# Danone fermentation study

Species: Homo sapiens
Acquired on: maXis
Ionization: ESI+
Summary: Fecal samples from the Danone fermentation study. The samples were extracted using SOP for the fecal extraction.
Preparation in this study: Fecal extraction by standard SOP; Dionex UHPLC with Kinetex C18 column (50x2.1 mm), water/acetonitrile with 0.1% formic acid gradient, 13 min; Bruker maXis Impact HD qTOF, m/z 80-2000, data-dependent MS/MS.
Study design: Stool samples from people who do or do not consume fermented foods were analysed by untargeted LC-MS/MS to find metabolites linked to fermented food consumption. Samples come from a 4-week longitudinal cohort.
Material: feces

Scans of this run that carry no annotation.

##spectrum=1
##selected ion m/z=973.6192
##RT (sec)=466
179.142  6.2
192.072  3.8
279.062  4.4
322.156  3.8
323.071  4.3
343.089  4.9
357.260  4.3
367.110  6.4
374.174  3.9
381.280  4.1
401.283  6.4
427.298  10.1
445.314  5.1
446.316  4.1
455.174  7.5
472.404  4.8
479.358  4.8
489.336  10.1
498.367  4.6
515.360  9.5
533.360  6.9
551.313  10.1
552.257  4.7
559.379  8.4
569.309  4.1
577.386  16.0
578.385  5.4
639.349  11.5
683.370  6.4
878.627  4.2
952.636  7.9
953.635  3.9
969.578  9.0
969.679  4.9
971.629  10.7
973.618  100.0
END

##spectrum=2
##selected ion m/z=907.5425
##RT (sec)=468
133.102  3.3
173.083  1.8
180.092  1.8
187.040  1.8
193.159  2.1
228.190  2.1
287.172  2.3
315.052  1.9
317.185  2.3
322.154  2.1
336.272  2.3
337.276  3.5
365.249  2.3
371.150  1.9
387.233  2.0
408.746  2.6
411.257  1.9
415.186  1.9
459.206  2.2
483.385  3.7
489.334  2.4
547.406  2.4
591.318  2.3
593.324  2.7
594.351  4.8
596.567  1.9
714.473  2.1
856.568  1.9
903.525  2.6
903.577  2.3
903.628  3.2
904.599  2.8
904.673  2.3
905.514  2.8
905.640  3.7
907.550  100.0
END

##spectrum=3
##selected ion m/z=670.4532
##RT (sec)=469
107.088  3.8
130.093  4.4
135.103  4.0
149.057  6.0
157.113  6.5
175.135  15.1
179.071  4.0
190.998  4.0
244.162  6.1
261.114  5.0
302.206  9.6
311.295  6.7
325.196  10.5
331.223  8.1
355.281  5.2
357.224  6.8
365.133  13.8
399.374  3.8
476.339  5.5
481.348  6.9
499.216  4.4
622.372  4.2
631.184  3.8
659.469  5.9
666.461  5.8
667.386  8.8
667.446  10.4
667.511  31.8
667.977  16.1
668.390  4.9
668.520  10.9
670.457  100.0
END

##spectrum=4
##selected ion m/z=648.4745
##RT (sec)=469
83.048  3.5
115.072  4.5
117.090  29.6
137.107  7.0
149.134  5.2
159.138  4.8
166.123  8.4
175.131  28.8
201.149  3.3
204.069  3.8
231.139  3.9
233.180  4.4
234.162  7.5
249.005  4.4
262.196  6.1
277.113  5.6
291.210  6.3
299.248  4.1
308.236  4.1
337.104  100.0
337.193  3.9
338.107  4.1
349.247  3.5
367.263  4.0
388.306  5.8
507.305  3.9
518.855  4.9
524.136  3.6
554.870  3.4
576.493  3.9
631.433  3.6
640.916  3.5
641.413  14.3
641.907  4.5
645.398  6.2
645.453  9.5
END

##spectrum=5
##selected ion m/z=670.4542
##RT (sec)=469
85.100  3.3
117.087  9.8
149.058  2.5
157.103  2.2
157.124  2.8
175.129  4.2
177.131  2.2
186.127  2.3
193.080  2.4
215.143  4.9
233.188  3.7
244.163  8.4
247.215  2.2
265.252  2.2
291.213  2.5
299.259  2.8
311.293  3.1
325.201  2.2
326.195  2.4
358.268  2.7
365.139  7.8
373.213  2.2
499.223  2.2
505.348  4.3
563.374  4.3
598.416  2.4
609.485  2.1
659.975  2.8
667.202  3.1
667.390  5.8
667.505  17.1
667.996  5.6
668.398  3.8
668.492  10.5
668.620  4.9
670.458  100.0
END

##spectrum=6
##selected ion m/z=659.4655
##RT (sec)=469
81.031  27.7
99.080  21.4
115.073  10.2
117.089  100.0
118.089  13.1
142.949  9.5
149.054  12.2
157.120  10.0
159.131  8.8
170.209  11.2
175.134  30.2
186.124  34.8
204.162  10.5
215.141  34.1
233.170  14.6
244.165  33.1
255.157  11.7
262.201  13.9
273.190  13.9
277.224  9.5
291.210  10.0
305.072  10.0
331.751  9.5
337.108  10.7
349.265  16.3
447.299  9.2
545.371  19.9
622.413  10.9
643.428  18.0
644.448  19.5
656.435  18.2
656.508  9.5
656.802  9.7
657.440  26.8
657.469  23.1
END

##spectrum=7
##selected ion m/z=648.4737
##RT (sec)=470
99.081  6.8
100.083  2.6
101.095  3.9
108.086  7.5
115.074  6.7
117.092  19.1
137.103  7.3
146.112  7.1
153.083  2.7
175.132  15.2
182.818  2.9
204.152  7.7
207.143  3.2
233.171  11.5
253.187  3.9
262.199  5.4
267.163  2.7
277.117  3.6
278.108  3.1
291.221  5.7
337.104  100.0
338.110  9.9
407.300  4.3
446.194  3.0
529.370  6.8
550.356  3.9
615.466  2.8
623.285  2.7
638.762  3.9
638.913  3.4
641.407  4.4
645.382  3.3
645.449  4.3
645.495  4.5
645.754  2.7
646.438  4.4
END

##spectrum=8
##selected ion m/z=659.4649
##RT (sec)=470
81.031  19.3
99.079  33.9
105.068  9.7
115.074  10.2
117.090  100.0
118.090  12.3
146.112  9.4
157.104  29.5
175.131  93.5
176.135  13.8
186.125  53.3
195.153  11.2
204.162  11.7
215.147  67.9
233.171  26.6
242.191  16.7
244.166  19.8
271.181  9.9
273.187  12.8
291.194  10.2
302.206  11.5
313.197  15.9
360.743  9.9
371.241  21.7
378.291  12.5
389.245  9.9
446.278  11.5
506.341  13.8
621.406  20.4
643.456  22.4
644.465  19.3
656.354  13.6
656.527  24.8
656.573  10.7
657.408  13.3
657.476  26.4
END

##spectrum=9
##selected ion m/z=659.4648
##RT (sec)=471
81.029  24.7
92.019  13.9
101.096  23.3
113.100  17.4
117.089  100.0
118.095  17.7
157.102  26.4
157.124  18.4
175.132  53.8
186.126  51.0
204.086  14.9
215.144  24.0
217.179  13.5
233.176  31.9
244.166  56.2
255.155  17.0
273.187  39.9
291.204  13.2
302.207  25.0
313.200  17.0
314.197  16.7
328.745  14.9
333.140  14.2
357.258  17.0
389.242  20.5
429.293  28.5
505.339  14.9
506.320  14.6
507.333  16.0
563.379  17.4
619.407  18.1
621.419  25.0
643.464  15.3
657.429  31.6
657.470  35.8
END

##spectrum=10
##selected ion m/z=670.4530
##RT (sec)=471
108.086  2.6
117.074  3.0
157.103  3.9
175.132  4.8
177.117  3.6
201.134  3.4
215.144  15.0
229.163  2.8
233.172  5.7
253.221  3.6
273.181  8.2
274.199  3.9
325.195  6.9
365.137  7.0
366.134  2.6
371.235  2.6
391.253  2.8
415.224  2.8
429.280  3.9
564.386  4.0
649.451  2.6
652.446  3.2
659.477  3.1
667.396  3.9
667.444  6.3
667.514  10.6
667.884  4.4
667.986  12.6
668.382  3.1
668.485  9.6
670.454  100.0
END

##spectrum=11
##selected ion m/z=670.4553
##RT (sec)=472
87.043  5.6
99.079  2.5
101.067  9.5
117.089  10.1
157.099  2.2
175.132  3.0
186.123  3.4
215.142  4.8
234.176  2.4
244.168  4.4
245.174  2.5
311.298  2.4
325.199  3.0
365.132  3.8
407.202  3.7
429.287  2.4
447.298  2.6
561.354  2.4
563.376  3.7
621.419  6.0
630.435  3.0
659.466  5.1
660.937  2.4
667.015  2.6
667.375  3.3
667.450  5.7
667.514  10.4
667.978  4.5
668.400  4.5
668.457  9.1
668.496  8.3
670.455  100.0
END

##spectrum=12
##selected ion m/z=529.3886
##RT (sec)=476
109.099  9.6
119.082  11.8
135.078  10.8
137.092  14.2
145.095  14.2
147.079  10.8
148.123  18.6
151.148  9.3
153.092  9.6
159.115  10.2
179.142  13.6
187.154  21.4
189.164  25.4
190.166  14.6
191.175  11.5
204.154  11.5
204.185  12.4
206.175  10.2
219.136  12.1
219.165  9.6
228.172  9.9
249.186  11.8
253.140  16.4
264.268  11.1
311.148  12.7
325.125  11.5
349.177  11.8
381.213  9.9
395.162  10.5
409.353  16.1
410.345  21.1
451.359  32.2
481.361  13.9
527.293  11.8
527.361  26.6
529.390  100.0
END

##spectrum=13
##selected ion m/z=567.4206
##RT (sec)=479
81.069  7.6
105.068  10.8
109.098  12.3
119.087  12.6
121.097  7.6
133.103  16.6
143.084  9.7
145.099  18.4
151.070  10.1
163.110  8.6
165.092  28.7
182.112  9.8
187.129  5.6
187.154  13.8
203.139  16.9
205.162  8.0
206.120  5.6
211.147  6.7
221.153  46.2
222.153  13.1
231.132  8.6
233.121  7.0
282.275  16.3
287.203  5.6
303.212  8.0
333.245  8.2
355.251  6.2
363.228  6.1
387.299  7.1
475.352  6.5
487.362  9.1
547.408  6.4
565.334  7.0
565.416  7.0
565.574  10.1
567.424  100.0
END

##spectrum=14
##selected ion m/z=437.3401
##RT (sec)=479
81.069  3.1
96.087  1.5
99.080  1.5
105.069  2.0
109.097  1.3
121.102  2.9
133.064  1.5
134.106  2.5
135.078  1.5
137.077  1.7
137.130  1.5
157.097  1.2
159.119  1.6
174.098  1.2
175.150  2.0
178.162  1.7
183.112  2.2
187.147  2.0
191.178  2.5
207.174  1.5
213.128  3.0
229.154  1.2
251.113  2.0
251.177  3.8
253.204  1.5
268.177  1.5
269.159  1.5
275.172  1.2
282.193  1.2
285.219  2.0
387.752  1.4
388.716  2.0
417.287  1.6
423.185  1.5
435.341  2.6
437.343  100.0
END

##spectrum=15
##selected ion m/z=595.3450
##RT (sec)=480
87.043  3.5
91.052  1.5
95.050  2.4
141.124  2.4
149.059  1.5
149.098  1.3
151.112  1.5
151.151  1.5
172.080  1.7
185.030  1.4
190.857  2.1
195.140  2.5
195.173  1.5
257.032  1.6
283.139  1.4
290.155  1.5
309.280  3.5
310.310  3.1
311.310  1.8
322.192  1.5
333.247  1.5
381.221  1.3
421.342  1.6
465.207  4.0
505.225  1.5
538.258  1.6
539.283  6.7
540.284  6.6
575.460  2.7
592.411  2.0
592.452  2.1
592.676  1.4
593.373  3.7
593.445  4.4
593.610  2.1
595.344  100.0
END

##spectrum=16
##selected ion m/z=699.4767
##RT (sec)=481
99.082  3.3
117.090  15.9
175.135  7.6
177.052  2.3
186.124  7.3
201.131  2.4
204.042  2.4
215.144  2.4
233.170  2.8
244.163  3.3
255.156  2.7
271.148  2.3
273.185  4.2
302.711  2.2
331.206  3.5
384.394  2.1
389.250  3.3
412.372  2.0
421.342  2.8
505.338  2.7
523.255  2.1
540.481  2.7
584.409  2.3
621.418  3.9
661.455  3.3
661.528  2.2
663.458  3.3
679.460  2.3
688.486  5.4
696.423  3.4
696.998  11.7
697.495  14.9
699.475  100.0
END

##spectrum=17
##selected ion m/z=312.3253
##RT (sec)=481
85.054  3.6
88.062  3.6
88.081  4.8
105.034  8.3
118.968  3.4
121.097  3.9
133.101  4.6
135.078  4.4
149.057  48.6
155.072  3.9
167.098  3.6
197.074  3.2
209.171  4.6
249.151  4.8
257.244  3.2
261.163  4.4
263.842  2.9
270.274  3.7
270.296  3.6
277.215  4.6
299.114  6.1
299.172  4.6
310.307  17.2
312.327  100.0
END

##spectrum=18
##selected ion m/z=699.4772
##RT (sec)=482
99.081  2.9
101.092  2.2
102.092  1.9
117.089  7.8
118.092  3.0
153.090  2.3
157.102  2.6
175.133  8.9
186.124  2.7
215.143  3.7
244.169  7.0
255.158  2.8
259.161  1.9
273.264  2.0
337.056  1.9
401.228  2.3
447.297  2.7
476.340  2.7
505.333  4.4
561.327  2.0
561.368  2.4
621.431  3.5
680.534  1.9
688.997  3.1
696.512  2.6
697.003  11.5
697.408  2.3
697.495  13.1
699.478  100.0
END

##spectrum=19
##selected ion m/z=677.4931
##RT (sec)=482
87.043  19.2
99.083  17.2
101.095  10.2
117.090  54.8
133.086  7.8
137.109  19.4
146.107  13.2
157.120  8.8
166.129  35.6
175.133  49.0
176.133  11.2
179.141  8.6
204.154  11.6
205.087  9.8
233.176  34.2
251.189  7.6
262.194  17.6
327.044  9.2
337.103  43.2
338.108  13.4
349.259  11.8
365.136  100.0
366.134  12.2
389.236  7.6
397.216  8.0
425.321  8.0
483.342  7.6
581.737  7.6
674.444  10.4
674.484  8.2
675.292  8.6
675.389  12.6
675.458  8.0
675.496  10.4
675.538  10.4
677.484  8.6
END

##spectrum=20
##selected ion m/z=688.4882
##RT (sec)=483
87.042  14.1
101.094  11.9
115.076  19.4
117.090  100.0
157.102  23.9
157.118  14.1
175.133  66.6
186.124  34.4
215.142  34.8
233.174  45.3
244.166  20.5
251.188  10.6
262.249  11.1
270.723  11.7
273.187  17.5
291.208  14.4
299.728  7.7
313.189  7.3
331.217  10.6
331.748  8.4
367.274  8.8
389.250  21.9
429.279  11.7
447.297  9.2
488.446  7.3
505.338  18.4
524.469  7.3
561.368  7.5
563.375  22.3
597.384  8.3
621.423  15.6
668.517  14.4
679.460  11.2
685.494  9.8
END

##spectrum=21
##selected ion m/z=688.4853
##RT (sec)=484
99.079  24.6
115.073  22.7
117.090  100.0
135.100  12.5
157.108  24.0
175.133  48.8
176.135  11.5
186.124  72.8
206.138  11.0
215.144  50.5
231.151  9.3
233.174  41.0
234.171  9.1
235.163  9.3
244.171  37.2
255.158  9.8
273.189  27.0
291.216  9.1
302.206  10.8
331.210  19.8
349.260  10.2
371.245  10.4
389.250  17.2
445.282  10.8
447.287  17.0
447.324  10.8
448.301  13.4
487.319  11.3
503.323  10.2
505.326  13.6
530.478  17.8
563.371  24.2
621.416  16.3
679.462  8.9
686.477  9.1
END

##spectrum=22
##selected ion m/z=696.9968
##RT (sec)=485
99.081  30.3
117.090  49.0
135.082  13.1
168.081  13.9
175.131  67.3
187.139  17.5
207.142  18.7
233.171  41.4
244.169  55.0
273.183  40.2
297.250  13.9
311.296  18.3
313.194  15.9
369.758  19.5
387.257  15.1
389.258  13.9
447.297  29.5
448.295  17.9
476.334  19.1
505.334  36.6
563.382  15.9
666.472  13.5
678.500  19.1
688.996  21.9
693.422  24.7
694.507  16.7
695.494  23.5
697.003  100.0
END

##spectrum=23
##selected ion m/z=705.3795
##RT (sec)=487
99.079  8.8
108.077  6.7
117.090  7.5
145.105  6.0
175.131  11.2
203.072  6.7
208.141  6.5
212.149  6.2
233.180  7.3
323.088  9.6
327.095  5.9
339.258  6.3
357.261  23.4
361.161  6.8
362.164  7.2
365.136  27.1
366.137  6.5
383.730  6.3
401.289  7.8
419.179  7.3
447.197  30.7
448.203  7.2
476.236  18.9
505.263  5.9
543.462  6.2
591.829  6.2
650.316  6.8
651.342  7.0
687.476  16.1
698.675  6.2
701.558  7.8
702.494  10.1
702.952  8.1
703.493  17.2
703.561  8.5
705.384  100.0
END

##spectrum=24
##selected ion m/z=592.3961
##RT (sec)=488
85.098  1.9
111.117  1.9
122.071  1.9
123.077  3.0
129.071  1.6
133.086  2.1
150.064  3.6
151.074  42.1
151.112  1.6
152.078  5.6
159.079  2.5
175.076  10.9
175.135  1.5
191.106  3.7
192.109  2.0
217.085  7.5
247.104  1.6
267.167  1.5
299.255  1.5
302.293  1.8
310.304  2.5
311.296  1.5
416.090  1.5
416.364  100.0
417.369  29.2
418.372  10.6
441.371  1.5
482.369  4.5
483.379  2.6
557.381  3.2
558.377  1.5
582.382  2.1
589.403  3.5
590.409  3.5
590.479  1.5
590.642  2.0
END

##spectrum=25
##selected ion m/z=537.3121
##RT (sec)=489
97.097  3.3
99.076  2.0
126.053  2.5
139.071  2.5
147.080  3.1
175.144  2.5
184.074  2.3
210.139  2.5
213.168  2.4
223.072  2.9
224.128  2.0
225.045  2.0
227.016  2.2
251.086  2.6
266.998  2.3
279.149  2.1
282.275  14.7
283.288  4.6
284.285  2.4
299.309  5.8
300.315  3.4
305.229  2.7
346.152  3.0
356.365  2.9
434.195  2.1
465.360  2.2
477.249  2.0
477.310  2.0
496.080  2.8
517.392  2.4
524.410  2.6
534.379  5.9
535.255  4.1
535.332  2.5
535.388  5.1
537.310  100.0
END

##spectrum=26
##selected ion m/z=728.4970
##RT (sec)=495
99.080  2.7
101.095  2.6
117.092  6.1
119.084  2.9
157.125  2.4
175.130  9.0
186.124  3.4
215.143  6.2
233.173  3.6
244.162  3.5
250.247  3.9
262.252  23.9
263.246  6.6
272.258  3.4
280.265  29.6
298.273  13.4
299.279  3.0
314.268  5.4
316.275  3.0
447.293  3.4
506.345  3.1
534.489  13.1
535.492  3.5
552.422  2.4
552.499  55.0
553.503  16.4
570.510  100.0
571.514  14.7
621.414  3.3
679.474  3.0
725.410  4.0
725.483  3.7
725.508  3.3
726.024  13.7
726.526  12.2
728.500  88.2
END

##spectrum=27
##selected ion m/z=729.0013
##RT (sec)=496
119.081  2.2
133.102  2.1
137.097  1.6
175.133  2.9
186.124  2.9
245.223  5.3
246.236  2.0
255.152  1.6
262.253  27.0
263.237  6.5
264.254  1.7
272.260  5.9
280.264  24.5
281.264  3.9
298.273  13.4
299.279  3.8
314.270  2.3
316.288  2.7
344.279  2.0
389.249  1.6
447.294  1.8
516.478  3.2
534.490  8.8
535.493  3.0
552.498  68.8
553.499  11.2
570.509  100.0
571.512  21.7
725.518  3.7
726.011  4.5
726.510  3.5
726.529  3.5
727.043  2.7
727.420  14.6
727.490  12.2
728.998  33.3
END

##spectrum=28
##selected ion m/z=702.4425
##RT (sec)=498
117.091  37.2
157.124  22.4
175.132  50.7
177.019  39.0
178.022  26.6
221.009  43.8
223.022  51.4
224.026  22.8
233.176  47.6
249.001  25.5
250.249  21.4
262.241  22.1
267.010  45.9
287.030  38.3
295.008  100.0
296.014  27.2
313.021  88.3
333.035  45.5
337.101  27.6
365.128  19.7
369.076  26.9
425.141  40.0
481.208  67.6
482.209  24.5
502.462  23.4
505.275  28.3
509.271  39.6
525.274  19.3
537.263  26.9
555.270  34.8
611.346  79.3
612.338  19.7
651.341  35.9
682.527  29.7
699.474  47.9
699.953  28.6
END

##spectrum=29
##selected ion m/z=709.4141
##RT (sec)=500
117.091  1.5
137.104  0.6
166.127  0.7
175.130  0.6
179.031  0.5
287.185  0.6
297.030  0.6
315.026  0.6
337.108  2.5
357.267  0.6
365.133  3.4
479.221  0.5
505.273  0.5
521.224  1.3
523.214  1.1
577.265  2.0
579.225  0.6
579.278  4.0
580.287  0.6
597.293  0.9
607.349  0.6
608.357  0.6
614.356  0.9
635.357  0.8
651.335  3.4
652.340  0.6
653.348  4.1
654.352  2.6
655.370  0.8
660.501  0.6
705.500  1.0
705.957  0.7
706.458  0.8
707.398  31.2
707.503  1.6
709.414  100.0
END

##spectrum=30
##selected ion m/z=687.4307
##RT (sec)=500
87.043  9.0
161.020  8.4
177.017  23.4
179.033  23.6
193.014  5.8
195.028  7.1
205.008  6.0
207.030  23.6
221.009  6.5
223.023  28.0
225.040  31.9
249.002  15.6
251.021  26.2
267.009  6.9
269.031  14.4
279.014  12.4
295.013  6.5
297.022  100.0
298.022  11.3
299.036  7.0
315.033  45.6
316.033  11.9
371.093  22.0
372.096  8.2
425.135  7.6
427.159  46.4
428.161  7.6
483.222  42.9
484.232  14.9
537.273  7.4
557.294  14.1
611.333  5.4
613.358  23.5
614.356  10.8
684.451  7.6
687.420  11.2
END

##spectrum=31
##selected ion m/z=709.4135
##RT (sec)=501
87.042  0.7
99.080  0.6
115.072  0.7
117.091  1.6
204.149  0.6
251.014  0.8
293.061  0.5
297.026  0.8
298.027  0.7
337.107  0.7
365.134  2.5
366.135  1.3
420.149  0.6
449.214  0.8
521.193  0.5
551.283  1.3
558.298  0.6
563.369  0.5
577.264  0.9
579.277  3.0
580.280  1.3
595.266  0.6
605.333  0.8
635.343  0.7
651.332  2.8
652.331  2.4
653.351  5.1
654.361  1.6
655.358  0.9
706.480  0.7
706.917  0.6
707.273  0.5
707.398  32.4
707.478  1.7
709.414  100.0
END

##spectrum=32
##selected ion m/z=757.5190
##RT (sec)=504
81.028  1.0
99.079  1.0
117.089  4.4
159.137  1.6
175.131  3.0
186.122  2.9
215.145  2.3
233.176  1.3
244.164  2.1
273.190  1.5
277.103  1.2
291.220  1.2
302.212  1.4
331.224  1.3
349.063  1.3
360.249  1.0
365.138  1.4
389.251  2.0
421.655  1.0
429.281  1.1
447.297  2.6
505.334  1.4
535.250  1.2
545.369  1.0
563.372  2.4
621.416  1.8
737.499  1.4
746.526  2.0
747.043  2.0
754.512  1.6
754.545  1.7
754.594  1.2
755.041  14.9
755.455  1.2
755.547  11.8
757.521  100.0
END

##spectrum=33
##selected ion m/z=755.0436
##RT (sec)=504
99.079  19.1
117.088  58.7
175.132  90.3
186.124  30.7
233.171  30.7
244.165  43.8
273.198  25.8
291.216  21.1
302.211  38.2
331.208  21.3
377.133  15.8
389.251  46.5
391.205  13.9
405.131  15.0
430.305  13.9
447.292  41.6
487.322  13.9
505.333  29.1
506.336  24.1
510.661  13.6
563.381  33.8
621.420  37.7
622.424  14.7
677.457  16.1
679.448  15.8
719.505  13.3
737.514  18.6
746.529  15.5
747.031  24.4
747.528  21.3
751.440  20.5
751.512  21.6
752.562  41.6
753.081  13.9
753.485  21.6
755.040  100.0
END

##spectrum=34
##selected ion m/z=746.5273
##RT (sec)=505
81.029  10.7
99.080  21.0
115.074  13.7
117.089  100.0
118.093  9.4
157.119  12.7
175.131  84.4
176.135  10.1
186.123  41.7
197.114  8.6
206.140  19.6
214.138  8.3
215.145  49.0
233.171  19.0
244.163  25.3
255.154  10.1
273.186  26.7
291.219  21.1
302.205  10.8
331.230  28.3
331.726  15.1
389.250  31.7
445.265  8.9
447.294  43.4
503.319  10.7
505.337  17.0
563.381  30.7
584.532  14.4
621.419  21.2
677.434  9.0
679.462  20.3
680.461  10.9
737.510  8.5
744.170  11.4
744.538  10.7
744.843  28.2
END

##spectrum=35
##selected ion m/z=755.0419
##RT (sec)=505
99.078  10.9
101.096  10.9
115.078  9.1
117.090  48.4
118.091  9.5
175.110  9.5
175.134  42.1
187.148  8.5
215.142  22.9
233.175  30.3
244.163  11.5
273.191  10.2
291.215  11.8
302.207  11.6
302.707  9.1
313.197  13.5
347.236  10.2
349.052  8.9
365.135  10.5
371.241  15.0
389.252  30.9
447.291  19.5
487.329  9.6
505.332  19.8
563.380  23.5
621.410  20.1
679.451  12.2
679.461  13.6
680.468  15.2
746.518  9.2
747.029  17.6
751.418  9.8
751.529  9.9
752.462  13.7
755.045  100.0
END

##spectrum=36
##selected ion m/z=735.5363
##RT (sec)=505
87.042  14.2
99.079  17.3
101.095  15.1
108.084  15.3
115.074  11.5
117.089  49.8
118.095  5.7
140.072  9.1
157.122  17.9
158.079  11.6
159.136  8.6
165.086  6.5
166.125  9.3
175.133  42.6
176.093  16.5
204.155  23.5
204.219  5.9
233.173  58.3
262.198  13.9
280.260  6.8
282.224  5.7
291.215  15.0
313.193  7.0
320.242  12.0
349.252  5.7
389.261  5.7
425.317  8.7
553.459  8.8
570.408  6.2
570.473  100.0
571.471  36.2
572.483  5.6
731.976  7.6
732.545  6.5
733.444  6.2
733.540  51.6
END

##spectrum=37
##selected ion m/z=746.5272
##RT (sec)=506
81.031  18.3
99.080  25.0
101.094  18.5
108.086  14.5
115.074  25.1
117.090  100.0
133.087  11.7
157.102  17.7
157.124  20.6
159.133  11.8
175.131  40.9
186.122  23.4
197.119  12.5
215.146  57.0
233.174  35.7
244.166  36.6
273.187  34.3
273.694  8.6
302.208  23.3
309.225  9.4
331.227  20.2
331.722  9.7
360.247  10.7
389.255  17.7
447.290  41.3
448.292  12.5
505.336  34.5
506.333  12.5
563.374  23.4
564.380  9.4
621.422  26.3
679.462  18.7
737.506  29.1
743.535  9.6
744.505  10.7
744.854  18.3
END

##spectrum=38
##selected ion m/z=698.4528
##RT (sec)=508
81.024  3.7
87.042  32.8
101.069  3.8
159.134  3.2
184.076  3.3
203.117  3.6
213.079  3.5
229.140  4.1
261.167  3.4
282.275  4.0
284.874  3.5
299.149  4.2
311.289  5.2
417.252  3.3
522.490  5.3
523.481  5.1
540.445  4.8
540.505  9.2
649.435  3.7
658.511  3.5
675.951  6.2
693.265  3.6
694.510  3.2
695.400  4.1
695.488  5.0
695.908  5.7
695.978  28.6
696.479  38.2
696.550  5.2
696.815  4.3
696.919  3.7
698.451  100.0
END

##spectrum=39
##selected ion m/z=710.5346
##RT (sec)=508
81.069  3.7
101.098  3.4
117.092  3.7
149.133  3.2
158.080  12.9
161.131  4.6
175.112  4.8
175.149  5.3
177.126  4.3
186.126  3.6
199.145  3.7
201.168  5.7
215.178  5.9
257.188  3.1
262.260  4.5
276.263  4.8
304.190  3.4
321.257  4.5
322.260  4.1
339.264  9.2
365.135  19.7
366.143  3.2
412.288  3.5
413.285  3.0
414.237  2.8
414.301  100.0
415.302  23.6
416.303  3.8
534.476  3.8
677.505  2.7
692.525  6.5
694.678  2.9
696.548  3.9
707.398  7.6
707.489  9.2
708.400  6.1
END

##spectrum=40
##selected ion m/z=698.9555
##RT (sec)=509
87.042  34.0
181.093  4.2
200.120  4.5
203.126  5.1
258.162  9.0
261.181  3.7
264.145  4.3
264.290  4.8
273.139  3.6
277.212  4.3
316.206  3.7
339.284  3.6
345.228  6.5
384.347  4.1
401.230  3.9
407.321  3.8
407.834  4.7
418.255  4.0
429.280  5.1
485.351  4.5
522.489  12.7
523.493  6.4
540.507  16.7
623.419  5.9
675.448  8.9
695.468  5.7
695.539  3.7
695.975  34.6
696.398  4.3
696.475  21.8
696.554  8.8
696.610  4.2
696.983  12.5
698.953  100.0
END
